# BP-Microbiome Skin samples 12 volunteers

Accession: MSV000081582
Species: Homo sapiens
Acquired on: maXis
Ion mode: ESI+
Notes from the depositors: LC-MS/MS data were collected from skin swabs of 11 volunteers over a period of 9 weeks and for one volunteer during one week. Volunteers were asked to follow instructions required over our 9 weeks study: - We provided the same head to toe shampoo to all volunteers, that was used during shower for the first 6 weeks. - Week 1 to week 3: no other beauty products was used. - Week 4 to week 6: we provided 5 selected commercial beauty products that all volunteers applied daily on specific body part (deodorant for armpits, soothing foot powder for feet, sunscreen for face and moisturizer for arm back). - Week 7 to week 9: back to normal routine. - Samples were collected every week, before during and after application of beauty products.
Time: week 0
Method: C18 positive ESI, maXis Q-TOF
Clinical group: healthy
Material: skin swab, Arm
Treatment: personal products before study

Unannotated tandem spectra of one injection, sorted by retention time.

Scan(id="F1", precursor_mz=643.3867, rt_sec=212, ions={89.0591: 54, 121.0576: 67, 133.0869: 47, 134.0898: 53, 135.0445: 57, 153.0543: 100, 154.0544: 52, 167.0673: 48, 181.0888: 64, 239.1521: 48, 241.0403: 47, 241.1267: 50, 243.0754: 47, 243.1033: 56, 261.1237: 53, 267.1525: 53, 271.0691: 55, 329.1567: 46, 388.2481: 57, 399.1622: 49, 427.2181: 62, 437.2306: 81, 481.2636: 75, 548.1966: 55, 564.3721: 57, 566.3621: 50, 590.3557: 52, 618.9352: 62})

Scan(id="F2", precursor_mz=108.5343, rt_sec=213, ions={81.0710: 100, 97.0384: 95, 98.0121: 38, 100.0796: 53})

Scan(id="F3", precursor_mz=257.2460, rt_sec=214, ions={84.0914: 44, 97.1011: 28, 98.9769: 41, 109.0628: 40, 113.0959: 30, 113.1381: 35, 114.0874: 8, 117.0902: 25, 122.1032: 23, 155.9727: 41, 163.1465: 42, 170.9569: 40, 177.1064: 32, 177.8983: 8, 197.1102: 35, 199.9870: 28, 207.0455: 37, 214.9369: 34, 217.0668: 32, 229.0215: 32, 229.1780: 17, 232.9856: 39, 239.1430: 26, 241.0139: 34, 248.2039: 4, 257.2430: 100})

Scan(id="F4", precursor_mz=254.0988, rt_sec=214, ions={87.0446: 68, 123.0408: 54, 137.1341: 35, 172.0966: 89, 177.1329: 54, 186.1098: 47, 208.9492: 46, 211.0810: 34, 212.0063: 32, 218.1460: 19, 254.1009: 100})

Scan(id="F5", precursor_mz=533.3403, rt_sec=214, ions={89.0596: 100, 96.0734: 47, 133.0872: 82, 177.1117: 78, 221.1452: 57, 230.1541: 47, 232.1312: 59, 243.1190: 36, 246.9715: 60, 275.1166: 43, 276.1562: 59, 291.1171: 42, 298.1771: 43, 368.1013: 42, 371.1537: 45, 373.1223: 39, 394.1896: 47, 442.7826: 38, 469.9461: 38, 473.2833: 50, 498.5040: 38, 507.2279: 53, 508.4958: 39, 516.8272: 50, 519.0169: 40, 524.8256: 95, 527.3090: 38, 527.8219: 66})

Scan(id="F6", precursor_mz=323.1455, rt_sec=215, ions={181.0890: 26, 195.0947: 23, 215.1380: 28, 223.9060: 29, 230.8694: 16, 244.8734: 4, 246.1786: 25, 249.9829: 39, 307.1870: 27, 319.8469: 9, 323.1434: 100})

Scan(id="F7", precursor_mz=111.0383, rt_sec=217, ions={87.0075: 100, 88.0223: 53, 88.8948: 35, 96.0072: 42, 97.0256: 99, 99.0128: 45, 100.0299: 34, 102.0320: 74, 106.0221: 22, 109.0815: 16})

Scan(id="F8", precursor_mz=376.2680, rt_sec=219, ions={82.0260: 27, 168.0787: 23, 168.1096: 27, 191.1085: 33, 197.0069: 21, 201.0877: 20, 202.9837: 19, 217.1136: 22, 243.1499: 19, 257.1727: 100, 258.8194: 18, 262.9647: 21, 271.2067: 20, 274.9649: 31, 295.1844: 16, 301.0916: 20, 313.1662: 17, 316.2025: 21, 335.6850: 30, 341.2587: 23, 343.1894: 14, 351.2312: 22, 351.8685: 17, 356.2637: 23, 359.1675: 32, 361.1659: 19, 374.2206: 27, 376.2646: 81})

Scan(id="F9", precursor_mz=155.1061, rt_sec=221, ions={85.0658: 32, 95.0874: 49, 99.0422: 36, 108.0396: 45, 109.0960: 26, 113.0557: 41, 117.9307: 43, 119.0950: 30, 127.0106: 59, 128.0748: 26, 137.0955: 39, 155.1038: 100})

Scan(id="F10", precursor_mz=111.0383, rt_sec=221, ions={79.0203: 18, 87.0056: 41, 88.0200: 48, 90.0487: 8, 97.0274: 100, 99.0116: 58, 100.0120: 51, 106.0385: 52})

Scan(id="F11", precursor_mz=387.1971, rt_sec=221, ions={90.0638: 28, 97.0972: 28, 139.0754: 20, 161.0584: 18, 173.0818: 24, 177.1117: 22, 178.9605: 28, 228.1919: 17, 231.8400: 17, 237.0663: 26, 275.1660: 20, 295.1605: 17, 298.2079: 27, 305.1549: 20, 306.9738: 28, 341.1559: 21, 341.2220: 22, 342.6924: 22, 346.0717: 21, 347.1487: 23, 351.2014: 22, 352.9807: 21, 356.0312: 22, 361.1924: 24, 361.8425: 28, 371.1128: 18, 385.2264: 27, 387.1972: 100})

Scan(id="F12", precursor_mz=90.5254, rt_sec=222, ions={79.0186: 56, 79.5194: 47, 88.0213: 100})

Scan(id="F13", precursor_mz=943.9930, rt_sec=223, ions={233.1494: 18, 243.1964: 15, 287.0610: 12, 307.1062: 24, 333.1693: 16, 345.1181: 18, 444.2770: 13, 457.1064: 20, 477.1269: 18, 510.8518: 12, 512.0927: 14, 519.0937: 15, 527.7623: 11, 565.4544: 15, 617.2651: 16, 618.2631: 12, 637.1339: 11, 670.7336: 22, 686.7940: 15, 691.8724: 21, 709.1085: 16, 757.0487: 14, 757.8475: 11, 768.0552: 11, 771.4637: 15, 779.0024: 15, 852.8078: 14, 943.9860: 100})

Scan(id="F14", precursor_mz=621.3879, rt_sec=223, ions={89.0610: 28, 133.0828: 100, 159.0915: 24, 177.1064: 18, 178.1131: 17, 193.0453: 28, 213.1046: 20, 219.0600: 21, 237.0785: 39, 241.1021: 16, 278.1551: 31, 297.1070: 24, 318.6995: 25, 326.1993: 25, 333.9462: 23, 367.1939: 19, 392.2855: 19, 393.2113: 19, 409.0328: 22, 437.2488: 16, 487.7370: 25, 488.1850: 19, 612.8754: 32, 615.3650: 17, 615.5080: 17, 618.2513: 28, 619.2627: 19, 621.3846: 26})

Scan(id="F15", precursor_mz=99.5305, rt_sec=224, ions={83.0845: 86, 86.9982: 78, 97.0268: 100})

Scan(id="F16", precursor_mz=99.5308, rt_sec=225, ions={82.0117: 34, 87.0001: 22, 88.0219: 90, 91.0248: 52, 91.9375: 10, 97.0274: 100})

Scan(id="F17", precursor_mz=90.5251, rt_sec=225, ions={79.0151: 71, 88.0220: 100, 88.2506: 18})

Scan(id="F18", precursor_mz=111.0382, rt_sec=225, ions={87.0026: 100, 88.0213: 52, 89.0405: 65, 91.0324: 62, 97.0281: 97, 99.0107: 87, 99.0620: 20})

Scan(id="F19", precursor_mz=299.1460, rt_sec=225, ions={123.1125: 21, 173.1552: 11, 177.1118: 16, 207.8759: 14, 217.1138: 18, 221.0507: 8, 222.0153: 21, 229.1571: 21, 231.2775: 2, 238.1727: 13, 239.0479: 22, 239.0817: 12, 239.2385: 14, 241.0900: 19, 252.0902: 20, 256.1878: 17, 258.1867: 5, 261.2173: 18, 268.1480: 23, 281.1439: 11, 297.2374: 16, 299.1450: 100})

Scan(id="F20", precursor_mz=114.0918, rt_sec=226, ions={82.9288: 30, 114.0894: 100})

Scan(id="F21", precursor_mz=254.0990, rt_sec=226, ions={97.0992: 10, 170.0484: 18, 172.0959: 81, 172.8701: 13, 187.2425: 4, 195.0921: 40, 209.1131: 29, 216.9351: 10, 217.0991: 10, 217.7616: 10, 219.1690: 28, 227.0254: 32, 235.1878: 24, 237.1828: 25, 239.1585: 24, 241.0807: 27, 245.0323: 11, 254.0990: 100})

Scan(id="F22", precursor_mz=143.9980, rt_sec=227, ions={89.0611: 48, 92.0537: 49, 100.0318: 60, 121.0249: 46, 121.9663: 100, 122.0220: 34})

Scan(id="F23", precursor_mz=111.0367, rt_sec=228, ions={74.9737: 40, 77.9987: 47, 87.0037: 100, 88.0220: 48, 97.0913: 14, 99.0117: 43, 106.0221: 45, 108.0747: 38})

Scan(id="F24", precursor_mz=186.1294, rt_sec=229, ions={95.0861: 50, 112.1170: 61, 114.9554: 51, 115.9700: 47, 121.0642: 50, 125.0556: 49, 143.9563: 35, 152.1556: 20, 161.9653: 36, 163.1154: 100, 163.1464: 65, 164.1178: 46, 169.1241: 28, 181.1264: 52, 182.2089: 19, 183.0766: 51, 186.1309: 76})

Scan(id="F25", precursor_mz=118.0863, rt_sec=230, ions={96.0071: 6, 99.9583: 20, 107.9384: 21, 113.9642: 18, 118.0843: 100})

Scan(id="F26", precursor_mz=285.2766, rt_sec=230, ions={85.1006: 29, 98.1007: 35, 111.1194: 11, 134.0990: 37, 136.1116: 44, 138.1345: 28, 187.1634: 49, 187.9857: 43, 196.1066: 46, 208.1223: 40, 234.2282: 43, 237.0815: 10, 239.1521: 40, 243.9471: 12, 251.1533: 33, 263.0774: 40, 264.0165: 17, 265.1515: 58, 267.7117: 9, 285.2792: 100})

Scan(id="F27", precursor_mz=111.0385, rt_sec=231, ions={79.0192: 62, 88.0225: 59, 96.0111: 30, 97.0277: 33, 99.0111: 100, 100.0273: 26, 101.0105: 21, 111.0419: 33})

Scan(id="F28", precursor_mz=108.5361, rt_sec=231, ions={78.0005: 76, 90.0072: 100, 90.9451: 72, 96.0111: 89})

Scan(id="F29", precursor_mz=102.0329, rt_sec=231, ions={79.0150: 50, 88.0218: 62, 90.5270: 100, 97.0301: 33, 99.5353: 35, 99.8351: 10, 100.3622: 8})

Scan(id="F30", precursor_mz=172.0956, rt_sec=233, ions={85.0255: 38, 95.0881: 70, 101.9517: 52, 111.0419: 40, 111.0796: 54, 114.0853: 41, 114.1002: 55, 130.9570: 10, 131.0003: 40, 131.9554: 39, 143.9683: 40, 153.9731: 34, 155.1062: 100, 156.1076: 39, 172.0946: 95})

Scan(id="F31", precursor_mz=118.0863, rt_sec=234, ions={113.9579: 21, 118.0859: 100})

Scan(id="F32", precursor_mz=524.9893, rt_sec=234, ions={87.0446: 43, 124.1037: 40, 133.0843: 100, 146.0894: 48, 166.0949: 43, 173.1524: 44, 177.1117: 42, 179.0669: 39, 186.1125: 40, 200.1304: 39, 201.1553: 54, 205.0878: 48, 221.1348: 42, 251.8596: 44, 252.1310: 39, 305.1584: 48, 336.8698: 48, 337.1087: 37, 341.2293: 48, 344.0406: 45, 396.2367: 39, 400.9875: 37, 437.0743: 39, 444.8094: 39, 465.1060: 38, 504.3084: 40, 518.9625: 45, 520.6258: 52})

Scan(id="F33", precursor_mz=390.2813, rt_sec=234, ions={118.0861: 20, 123.0408: 31, 125.1134: 27, 147.0641: 19, 167.0340: 25, 183.1358: 22, 190.1588: 32, 195.1364: 26, 230.0425: 23, 245.0663: 23, 269.0177: 31, 270.1797: 16, 271.1855: 47, 272.1898: 19, 286.0616: 20, 301.1951: 16, 329.2043: 24, 329.7058: 35, 335.0188: 41, 337.1873: 17, 349.0249: 28, 357.6985: 24, 361.2377: 16, 366.9731: 21, 372.8650: 21, 375.3412: 24, 375.9576: 23, 390.2867: 100})

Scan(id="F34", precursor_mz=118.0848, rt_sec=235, ions={87.0446: 17, 98.0141: 18, 99.9484: 17, 100.0080: 4, 100.0219: 19, 118.0870: 100})

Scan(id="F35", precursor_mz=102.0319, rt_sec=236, ions={79.0161: 37, 84.9559: 24, 88.0061: 24, 88.0229: 100, 91.0286: 26, 97.0278: 84, 100.0319: 6, 100.0598: 8})

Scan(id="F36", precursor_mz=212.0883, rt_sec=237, ions={82.0261: 43, 109.0297: 43, 121.0599: 18, 130.0827: 100, 131.9268: 41, 133.0882: 34, 151.9351: 37, 152.0135: 25, 166.0618: 38, 170.9596: 38, 192.0800: 48, 193.0096: 28, 194.1242: 27, 195.1253: 49, 198.1332: 44})

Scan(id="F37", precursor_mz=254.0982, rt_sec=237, ions={87.0446: 69, 99.0462: 39, 170.0796: 25, 172.0957: 100, 181.1212: 34, 193.1256: 30, 194.0135: 46, 195.0726: 23, 195.0976: 8, 212.0122: 21, 215.0536: 34, 222.0805: 39, 229.9854: 39, 237.1430: 23, 239.1512: 68, 241.1209: 27, 254.0957: 81})

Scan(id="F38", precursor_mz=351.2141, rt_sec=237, ions={99.0818: 29, 163.9347: 19, 164.1944: 8, 165.0865: 24, 192.0222: 24, 225.1185: 16, 229.0367: 27, 231.0146: 15, 251.1442: 23, 260.0331: 19, 277.0722: 17, 284.8694: 13, 290.0803: 23, 294.1472: 24, 306.0135: 27, 310.9050: 18, 333.3147: 22, 334.1718: 14, 334.3062: 15, 349.1667: 23, 349.2596: 21, 351.2110: 100})

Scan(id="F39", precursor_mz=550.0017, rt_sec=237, ions={89.0574: 42, 108.1017: 49, 133.0833: 45, 134.0877: 45, 177.1111: 100, 178.1159: 42, 194.0467: 55, 204.1070: 50, 234.8434: 46, 259.0851: 42, 266.1595: 42, 279.8422: 87, 309.1828: 50, 321.9232: 43, 324.9227: 62, 351.9471: 49, 368.9754: 42, 397.2348: 42, 397.3260: 62, 405.1985: 42, 418.8776: 50, 481.2527: 42, 484.2841: 43, 513.2319: 52, 527.0011: 44, 537.9915: 42, 541.0159: 70, 547.3599: 55})

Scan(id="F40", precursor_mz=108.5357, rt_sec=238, ions={87.0097: 43, 97.5160: 84, 98.5121: 100, 98.6035: 17})

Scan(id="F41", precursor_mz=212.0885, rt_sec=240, ions={85.0237: 21, 111.0524: 32, 116.0000: 23, 119.1080: 40, 130.0555: 40, 130.0876: 51, 133.9680: 27, 134.9569: 23, 135.1140: 32, 175.0384: 15, 180.0259: 49, 193.0344: 51, 195.0726: 50, 195.1170: 32, 195.1725: 39, 199.0632: 38, 212.0885: 100})

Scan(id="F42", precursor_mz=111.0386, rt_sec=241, ions={87.0019: 38, 88.0247: 50, 88.0695: 14, 91.0247: 55, 97.0260: 88, 97.9000: 19, 99.0125: 100, 99.0639: 13, 109.0130: 41})

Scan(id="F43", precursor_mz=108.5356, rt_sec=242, ions={87.0026: 92, 88.0229: 100, 100.0299: 78})

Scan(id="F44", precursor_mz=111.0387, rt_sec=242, ions={81.9360: 27, 88.0229: 97, 91.0247: 63, 97.0244: 61, 98.9196: 39, 99.0115: 100, 100.0319: 51, 101.0924: 35, 103.0324: 73, 105.0113: 58, 108.0169: 49, 109.0752: 8, 111.0398: 54})

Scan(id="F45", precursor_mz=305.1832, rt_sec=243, ions={97.9905: 41, 104.9237: 49, 111.1142: 34, 113.0599: 34, 126.1049: 46, 141.0517: 25, 143.1078: 33, 143.9921: 26, 156.0993: 32, 159.1191: 31, 165.0692: 47, 174.9542: 29, 185.1564: 35, 199.0267: 29, 199.1697: 36, 220.1500: 31, 245.1510: 100, 251.1660: 39, 271.1773: 25, 274.0920: 42, 282.0645: 27, 283.0904: 26, 287.1419: 32, 288.8388: 37, 289.1594: 27, 289.1814: 29, 289.2139: 34, 303.1545: 31})

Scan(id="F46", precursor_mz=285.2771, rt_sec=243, ions={101.0565: 24, 140.0687: 25, 149.1010: 23, 164.1536: 24, 164.9262: 23, 167.0648: 15, 169.0776: 19, 208.9406: 26, 225.9483: 15, 231.1656: 31, 249.1538: 12, 261.2397: 25, 262.0629: 20, 266.9286: 23, 267.2567: 19, 268.1544: 17, 285.2779: 100})

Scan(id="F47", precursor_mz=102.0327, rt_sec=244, ions={79.0168: 70, 84.9559: 29, 88.0210: 58, 89.0235: 57, 97.0274: 100})

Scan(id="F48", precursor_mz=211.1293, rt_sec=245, ions={123.0894: 39, 130.0840: 59, 131.0685: 58, 169.1164: 17, 175.1436: 53, 188.9929: 13, 189.9643: 24, 191.0784: 67, 193.0896: 71, 195.1170: 35, 196.1263: 73, 199.0351: 60, 208.1310: 100})

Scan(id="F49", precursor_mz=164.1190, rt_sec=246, ions={75.0306: 36, 91.0570: 50, 95.0590: 37, 95.0920: 44, 106.0590: 15, 120.0536: 50, 127.0943: 54, 141.0683: 58, 145.1023: 100, 146.0269: 36, 146.1038: 37, 146.1206: 29, 147.9817: 23})

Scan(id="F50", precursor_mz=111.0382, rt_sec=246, ions={88.0210: 100, 89.0254: 50, 89.9375: 31, 90.0035: 22, 96.0088: 48, 99.0159: 48, 100.0319: 43, 107.0707: 11, 108.9591: 34, 109.0338: 12})

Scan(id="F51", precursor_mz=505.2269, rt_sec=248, ions={102.0662: 27, 129.0541: 42, 131.0708: 31, 133.0864: 29, 181.0810: 27, 185.0815: 62, 190.1096: 36, 193.0469: 26, 213.1118: 92, 223.0621: 26, 231.1187: 34, 234.9348: 33, 242.1344: 26, 249.1288: 33, 263.1002: 34, 277.0887: 32, 278.1884: 38, 279.2239: 30, 285.1143: 30, 319.0618: 34, 331.1370: 49, 332.9409: 26, 341.1604: 38, 359.1665: 100, 360.1643: 25, 377.1730: 33, 395.1890: 28, 488.2731: 31})
